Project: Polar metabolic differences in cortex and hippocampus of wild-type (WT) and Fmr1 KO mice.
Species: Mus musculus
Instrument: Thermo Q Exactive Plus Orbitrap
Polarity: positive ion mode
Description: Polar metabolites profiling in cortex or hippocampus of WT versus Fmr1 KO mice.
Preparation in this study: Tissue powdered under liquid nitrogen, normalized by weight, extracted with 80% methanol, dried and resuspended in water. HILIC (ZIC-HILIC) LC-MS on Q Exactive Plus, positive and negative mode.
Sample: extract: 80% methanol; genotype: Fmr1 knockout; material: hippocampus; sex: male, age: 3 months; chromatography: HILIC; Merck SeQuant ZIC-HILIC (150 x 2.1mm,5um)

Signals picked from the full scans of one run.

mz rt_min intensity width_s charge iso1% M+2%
73.077 3.94 7.8e5 6 - - -
100.112 3.94 7.5e5 134 - - -
172.112 3.94 6.5e5 6 - - -
114.128 3.94 6.2e5 6 - - -
183.186 3.94 6.1e5 7 - - -
199.180 3.96 2.2e6 104 1 12 -
372.077 3.96 8.4e5 47 - - -
279.093 3.96 7.2e5 4 - - -
268.092 4.01 1.4e6 30 - - -
150.112 4.06 1.4e6 32 1 9 -
269.101 4.11 3.8e6 35 - - -
88.076 4.11 3.0e6 12 - - -
268.104 4.13 2.8e8 35 1 11 1
272.096 4.13 1.2e6 23 2 31 -
144.982 4.16 4.1e6 9 - - -
146.980 4.16 2.0e6 6 - - -
137.065 4.18 2.0e6 40 - - -
479.191 4.18 1.8e6 39 - - -
268.123 4.18 8.3e5 35 - - -
178.123 4.20 1.4e7 40 1 11 1
157.079 4.20 2.4e6 9 - - -
268.089 4.20 2.1e6 32 - - -
294.100 4.20 7.7e5 35 - - -
111.092 4.23 1.9e6 12 - - -
215.154 4.23 1.7e6 7 - - -
104.107 4.23 1.0e6 4 1 7 -
530.529 4.23 8.9e5 7 1 43 -
114.066 4.28 1.8e6 12 - - -
104.107 4.32 1.9e6 6 - - -
86.097 4.32 8.0e5 6 - - -
88.022 4.42 6.1e5 143 - - -
120.081 4.44 1.8e6 7 - - -
123.055 4.47 2.7e6 10 - - -
136.062 4.49 3.6e7 48 1 5 -
104.107 4.49 3.6e6 6 - - -
158.096 4.49 1.6e6 12 - - -
144.982 4.49 1.4e6 6 - - -
137.059 4.49 6.7e5 46 - - -
141.066 4.52 1.2e6 7 - - -
120.081 4.59 6.6e6 9 1 9 -
166.086 4.59 5.8e6 9 - - -
131.086 4.61 7.0e5 159 - - -
220.118 4.64 2.5e7 35 1 10 1
171.149 4.64 4.6e6 10 - - -
123.055 4.66 2.5e6 10 - - -
202.107 4.66 1.2e6 32 - - -
242.100 4.66 9.7e5 25 1 9 -
115.070 4.68 1.7e6 7 - - -
95.061 4.68 6.9e5 13 - - -
114.066 4.71 3.9e7 20 1 0 -
218.139 4.71 1.0e7 30 1 11 -
166.073 4.71 7.0e5 22 - - -
155.047 4.71 6.3e5 76 - - -
115.070 4.73 1.7e6 17 1 3 -
144.982 4.76 2.4e6 6 - - -
167.090 4.76 1.7e6 9 - - -
146.980 4.76 1.2e6 6 - - -
245.149 4.78 6.4e5 33 - - -
123.055 4.83 5.4e6 7 - - -
241.154 4.83 3.0e6 36 1 13 -
137.046 4.83 9.5e5 14 - - -
113.108 4.85 2.0e6 7 - - -
158.118 4.85 1.3e6 23 1 9 -
130.159 4.85 8.5e5 69 - - -
229.155 4.85 8.0e5 33 1 15 -
120.081 4.88 3.8e7 10 1 9 -
171.149 4.88 4.1e6 9 - - -
171.076 4.88 6.7e5 32 - - -
131.086 4.88 6.7e5 49 - - -
166.086 4.90 3.3e7 16 1 10 -
212.095 4.90 1.9e7 126 1 7 4
103.055 4.90 3.0e6 16 1 9 -
234.077 4.90 2.3e6 20 1 9 5
113.035 4.90 1.8e6 9 1 5 -
250.051 4.92 1.0e6 27 1 9 10
118.065 4.92 9.1e5 19 1 11 -
144.982 4.95 3.7e6 6 - - -
146.980 4.95 1.6e6 7 - - -
159.028 4.95 8.1e5 6 - - -
113.035 4.97 1.8e6 13 1 5 -
132.102 4.97 7.3e5 6 - - -
137.046 5.00 3.8e7 6 - - -
171.149 5.00 4.8e6 23 - - -
88.076 5.00 3.6e6 58 - - -
158.081 5.00 1.3e6 25 - - -
86.097 5.00 7.7e5 9 - - -
130.086 5.00 6.8e5 19 - - -
86.061 5.00 6.8e5 195 - - -
141.066 5.02 3.9e6 33 - - -
158.096 5.02 3.2e6 9 1 13 -
157.079 5.02 2.1e6 20 - - -
112.051 5.02 1.4e6 12 - - -
215.154 5.02 1.2e6 12 1 18 -
95.061 5.02 1.1e6 27 1 6 -
185.111 5.02 1.0e6 14 - - -
172.112 5.02 8.2e5 6 - - -
180.032 5.04 1.9e6 19 1 7 6
121.084 5.04 1.5e6 7 - - -
98.985 5.04 1.1e6 76 - - -
74.097 5.07 5.8e6 39 1 5 -
123.055 5.07 2.6e6 23 - - -
111.092 5.07 1.4e6 39 - - -
138.043 5.07 1.1e6 7 - - -
72.081 5.07 6.3e5 24 1 6 -
158.081 5.09 1.4e6 10 - - -
144.102 5.09 8.4e5 9 - - -
130.086 5.09 7.9e5 13 1 9 -
113.108 5.12 2.3e6 17 - - -
88.076 5.17 3.6e6 120 - - -
112.051 5.17 2.2e6 10 - - -
86.097 5.17 2.1e6 10 - - -
139.123 5.17 7.5e5 30 - - -
182.104 5.19 1.7e6 20 1 9 -
138.043 5.21 1.8e6 10 1 6 -
137.046 5.26 1.2e8 22 1 5 -
175.002 5.26 1.1e6 21 1 7 11
295.066 5.26 9.3e5 20 1 14 -
159.028 5.28 5.2e6 21 1 6 -
148.097 5.28 4.7e6 24 1 7 -
262.165 5.28 3.5e6 30 1 13 2
113.108 5.28 2.1e6 17 - - -
155.047 5.28 6.1e5 176 - - -
157.079 5.31 2.1e6 7 - - -
144.982 5.31 9.1e5 6 - - -
138.049 5.33 6.7e6 13 1 3 -
268.140 5.33 6.2e5 16 1 14 -
132.102 5.36 8.5e6 23 1 7 -
86.097 5.36 4.3e6 13 1 5 -
123.055 5.36 2.0e6 7 - - -
130.050 5.36 6.5e5 13 - - -
144.102 5.38 2.2e6 24 1 9 -
144.982 5.40 7.9e5 6 - - -
204.131 5.45 9.7e5 27 - - -
130.050 5.45 8.8e5 6 - - -
204.133 5.48 1.1e6 17 1 10 -
171.149 5.55 4.0e6 20 - - -
74.097 5.55 3.7e6 26 - - -
150.058 5.55 8.5e5 7 - - -
86.097 5.57 2.7e6 6 - - -
85.029 5.57 1.6e6 21 1 7 -
145.049 5.57 7.3e5 20 1 8 -
204.123 5.59 1.9e8 29 1 10 1
133.032 5.59 6.3e5 6 - - -
162.076 5.62 3.5e6 29 1 9 -
111.092 5.69 1.4e6 30 - - -
215.154 5.69 1.4e6 6 - - -
185.111 5.69 7.6e5 9 - - -
130.050 5.71 6.5e6 9 - - -
133.032 5.71 2.3e6 7 - - -
198.087 5.71 6.3e5 23 - - -
86.097 5.74 4.1e6 16 1 6 -
219.097 5.74 2.7e6 16 1 10 -
113.108 5.74 2.4e6 32 - - -
137.051 5.74 7.5e5 20 - - -
123.055 5.76 2.4e6 23 - - -
239.106 5.76 1.2e6 19 - - -
537.168 5.76 8.0e5 16 1 24 -
137.046 5.79 1.0e8 22 1 0 -
559.150 5.79 5.2e6 23 1 23 5
74.097 5.79 3.3e6 9 - - -
104.053 5.79 1.3e6 9 - - -
269.088 5.81 1.1e7 22 1 12 1
291.070 5.81 6.4e6 35 1 12 1
138.049 5.81 5.6e6 22 1 3 -
98.985 5.81 9.5e5 9 - - -
575.124 5.81 7.4e5 24 1 22 7
314.146 5.81 6.4e5 20 1 14 -
118.086 5.83 5.9e7 24 1 0 1
119.090 5.83 3.4e6 24 1 9 -
307.044 5.86 3.9e6 33 1 10 -
248.149 5.86 2.3e6 27 1 14 -
144.982 5.86 1.3e6 6 - - -
146.980 5.86 6.1e5 6 - - -
150.058 5.88 1.2e7 19 1 5 5
133.032 5.88 4.8e6 16 1 7 5
86.097 5.88 2.1e6 9 - - -
104.053 5.88 1.7e6 10 1 5 -
131.086 5.88 6.7e5 88 - - -
473.178 5.91 8.0e5 16 1 21 -
171.149 5.93 4.1e6 26 - - -
130.050 5.95 1.0e7 14 1 6 1
188.071 5.98 1.5e7 19 1 11 1
205.097 5.98 7.4e6 19 1 12 -
84.045 5.98 3.3e6 29 - - -
146.060 5.98 8.0e5 19 - - -
86.097 5.98 6.9e5 14 - - -
189.087 6.00 1.6e7 26 1 8 -
172.060 6.00 3.8e6 23 1 8 -
129.066 6.00 9.6e5 27 1 8 -
171.076 6.00 8.3e5 25 1 9 -
211.069 6.03 1.7e6 20 1 9 -
130.159 6.05 1.7e6 45 - - -
184.060 6.05 7.4e5 36 1 8 -
138.055 6.07 7.4e6 19 1 8 -
144.982 6.07 4.1e6 6 - - -
146.980 6.07 1.7e6 6 - - -
245.161 6.07 1.5e6 26 1 13 -
201.087 6.10 5.1e6 25 1 8 -
104.107 6.12 6.3e5 6 - - -
282.119 6.22 2.8e6 20 1 13 -
487.178 6.24 6.4e6 16 1 19 4
139.050 6.24 2.4e6 19 1 7 -
112.051 6.27 1.7e7 20 1 5 -
244.093 6.27 4.9e6 20 1 10 -
266.075 6.29 1.7e6 23 1 10 -
224.128 6.32 2.4e6 209 1 13 -
74.097 6.34 4.7e6 77 - - -
171.149 6.34 3.9e6 16 - - -
157.079 6.34 2.8e6 6 - - -
185.111 6.34 1.1e6 6 - - -
215.154 6.34 6.6e5 6 - - -
157.061 6.36 3.3e6 19 1 7 -
203.139 6.36 7.9e5 25 1 9 -
214.091 6.36 7.0e5 134 - - -
224.113 6.39 1.0e6 26 - - -
148.097 6.39 9.1e5 23 1 7 -
170.092 6.41 3.1e6 10 - - -
104.071 6.44 2.0e6 121 - - -
212.095 6.49 1.5e7 136 1 8 -
72.081 6.49 5.1e6 9 - - -
204.087 6.49 8.8e5 38 1 9 -
130.086 6.51 1.8e6 20 1 7 -
113.108 6.53 2.9e6 46 - - -
124.087 6.56 8.5e5 23 1 6 -
72.081 6.58 6.4e6 13 1 5 -
170.092 6.58 4.6e6 17 1 8 -
244.079 6.58 1.2e6 23 1 8 -
234.077 6.58 1.1e6 78 - - -
166.072 6.63 1.2e6 22 1 6 -
171.149 6.70 4.1e6 20 - - -
155.154 6.70 1.9e6 10 1 11 -
215.154 6.70 1.3e6 9 1 14 -
139.123 6.70 9.4e5 131 - - -
104.107 6.70 6.2e5 13 - - -
152.057 6.73 4.7e6 10 - - -
116.071 6.75 6.2e7 9 1 6 -
162.112 6.78 6.5e6 4 - - -
284.099 6.78 3.0e6 22 1 11 -
157.079 6.78 2.8e6 10 - - -
194.102 6.78 1.2e6 20 1 9 -
144.982 6.78 1.1e6 6 - - -
185.111 6.78 1.0e6 10 - - -
198.089 6.80 7.6e6 22 1 6 -
152.057 6.82 5.6e6 12 1 5 -
241.154 6.82 2.8e6 25 1 14 -
306.081 6.82 2.8e6 23 1 11 -
116.071 6.85 8.1e7 12 1 6 -
322.054 6.85 1.6e6 23 1 12 -
160.097 6.85 7.0e5 20 1 11 -
70.066 6.87 5.2e6 20 1 7 -
170.092 6.90 3.6e6 19 - - -
91.055 6.92 9.5e5 10 - - -
231.170 6.94 2.7e6 25 1 12 -
247.165 6.94 8.6e5 20 1 14 -
114.092 6.94 6.2e5 175 - - -
91.055 6.99 1.2e6 13 1 10 -
146.165 6.99 1.1e6 136 1 10 -
182.081 7.02 1.4e7 17 1 11 -
136.076 7.02 5.9e6 16 1 9 -
165.054 7.02 4.5e6 17 1 9 -
123.044 7.02 2.2e6 17 1 7 -
119.049 7.02 1.5e6 17 1 9 -
147.044 7.02 1.3e6 17 1 11 -
250.051 7.02 8.1e5 72 - - -
215.154 7.06 1.3e6 7 - - -
229.155 7.06 1.1e6 23 - - -
185.111 7.06 9.8e5 6 - - -
119.086 7.06 5.9e5 12 - - -
171.149 7.09 4.2e6 35 - - -
161.092 7.09 2.5e6 17 1 12 -
146.081 7.09 1.3e6 19 1 7 -
144.065 7.09 1.2e6 16 - - -
190.144 7.09 7.8e5 19 - - -
74.097 7.11 3.1e6 9 - - -
88.076 7.11 3.0e6 12 - - -
147.121 7.11 1.7e6 10 - - -
122.081 7.14 5.7e6 19 1 6 -
162.090 7.14 5.9e5 14 - - -
162.135 7.16 6.1e5 9 - - -
74.097 7.18 2.7e6 6 - - -
162.112 7.21 3.5e8 19 1 7 1
385.128 7.21 1.4e6 19 1 16 -
102.092 7.21 1.1e6 20 - - -
160.133 7.23 1.4e7 22 1 9 3
163.110 7.23 1.2e6 20 - - -
197.090 7.23 5.8e5 22 - - -
146.118 7.26 3.7e7 19 1 0 -
147.121 7.26 2.8e6 14 1 6 -
162.124 7.26 7.1e5 17 - - -
157.080 7.28 4.0e6 6 1 9 -
162.119 7.28 2.4e6 19 1 7 79
162.118 7.28 2.3e6 14 1 7 80
155.154 7.28 2.1e6 6 - - -
185.111 7.28 2.0e6 6 - - -
215.154 7.28 1.9e6 6 - - -
175.108 7.30 6.0e6 17 1 8 -
87.045 7.38 8.2e5 43 - - -
88.076 7.40 3.2e6 36 - - -
171.149 7.42 3.8e6 22 - - -
574.094 7.42 3.5e6 27 1 19 5
155.154 7.42 2.9e6 6 1 9 -
215.154 7.42 2.8e6 6 - - -
185.111 7.42 2.5e6 6 - - -
144.982 7.42 1.5e6 6 - - -
104.107 7.42 6.7e5 6 - - -
146.980 7.42 6.6e5 6 - - -
180.087 7.52 6.7e5 15 1 8 -
74.097 7.54 3.3e6 41 - - -
247.058 7.54 1.0e6 17 1 7 -
176.092 7.54 7.9e5 19 1 9 -
98.985 7.57 1.2e6 131 - - -
123.055 7.59 2.2e6 33 - - -
241.129 7.59 2.1e6 16 1 11 3
277.089 7.64 6.1e5 16 1 12 -
113.108 7.67 2.0e6 32 - - -
205.068 7.69 1.5e6 15 1 7 -
191.103 7.81 2.5e6 14 1 9 -
380.112 7.81 2.3e6 17 1 13 -
157.079 7.84 1.1e7 6 - - -
155.154 7.84 4.7e6 6 - - -
171.149 7.84 4.3e6 20 - - -
185.111 7.84 4.3e6 7 - - -
111.092 7.84 2.6e6 6 - - -
158.096 7.84 2.2e6 6 - - -
280.092 7.84 2.2e6 13 1 10 -
296.066 7.84 1.5e6 6 - - -
332.095 7.84 8.0e5 16 - - -
174.087 7.84 6.7e5 14 - - -
336.087 7.86 1.8e6 11 1 9 -
666.131 7.86 8.2e5 17 1 28 -
156.077 7.88 3.6e6 7 - - -
274.092 7.88 2.8e6 14 1 15 -
310.113 7.88 2.3e6 14 1 14 -
362.083 7.88 2.1e6 14 1 13 -
258.098 7.88 1.7e6 19 - - -
292.102 7.88 1.6e6 14 1 13 -
255.145 7.91 1.7e6 13 1 13 -
746.300 7.91 6.0e5 6 - - -
258.110 7.93 2.5e8 19 1 9 1
104.107 7.93 7.9e6 14 1 7 -
133.074 7.93 6.9e6 9 - - -
184.073 7.93 1.3e6 19 - - -
74.061 7.93 9.8e5 13 - - -
259.107 7.93 8.9e5 17 - - -
284.106 7.93 8.1e5 20 - - -
688.970 7.93 6.3e5 9 - - -
110.072 7.95 1.7e6 11 - - -
106.087 7.95 1.1e6 14 - - -
120.066 7.98 2.8e6 14 - - -
258.096 7.98 1.9e6 16 - - -
515.212 7.98 1.2e6 11 - - -
343.164 7.98 1.1e6 19 - - -
102.055 7.98 9.3e5 11 - - -
132.071 8.00 9.1e6 9 - - -
132.066 8.00 1.3e6 24 - - -
695.132 8.00 6.8e5 27 - - -
370.052 8.00 6.3e5 13 - - -
133.080 8.03 5.9e7 6 - - -
348.070 8.03 3.6e7 28 1 13 2
132.050 8.05 6.9e5 16 - - -
90.055 8.07 3.4e7 11 - - -
389.179 8.07 4.6e6 17 1 17 -
132.091 8.07 2.0e6 11 - - -
689.277 8.07 6.7e5 10 - - -
133.074 8.10 1.9e7 11 1 6 -
479.139 8.10 2.5e6 23 - - -
136.062 8.10 2.3e6 18 - - -
689.123 8.10 7.5e5 11 - - -
132.067 8.12 2.1e6 21 - - -
134.083 8.12 1.6e6 28 - - -
664.116 8.12 1.5e6 28 1 44 -
132.071 8.14 1.7e7 10 - - -
132.081 8.14 1.2e7 27 - - -
132.068 8.14 3.7e6 28 - - -
132.088 8.14 2.6e6 11 - - -
132.060 8.17 3.6e6 20 - - -
264.149 8.17 2.8e6 20 1 9 -
132.083 8.19 6.6e6 28 - - -
132.062 8.19 2.3e6 21 - - -
132.086 8.19 2.2e6 17 - - -
133.080 8.22 8.4e7 17 1 11 -
90.055 8.22 4.2e7 9 1 4 -
133.074 8.22 2.0e7 7 - - -
525.284 8.22 8.7e5 9 - - -
814.235 8.22 7.0e5 17 - - -
132.077 8.24 1.9e9 30 1 5 -
263.146 8.24 2.8e7 20 - - -
114.066 8.24 1.8e7 6 1 5 -
154.058 8.24 6.9e5 14 - - -
264.143 8.24 6.5e5 20 - - -
115.051 8.26 1.1e6 21 - - -
114.066 8.31 1.8e7 11 - - -
132.085 8.31 4.0e6 17 - - -
132.096 8.31 1.0e6 28 - - -
87.056 8.31 9.2e5 33 - - -
332.561 8.31 6.0e5 31 - - -
132.126 8.33 2.1e6 30 - - -
132.104 8.33 7.8e5 21 - - -
129.066 8.36 9.1e6 11 - - -
217.129 8.38 1.9e6 17 - - -
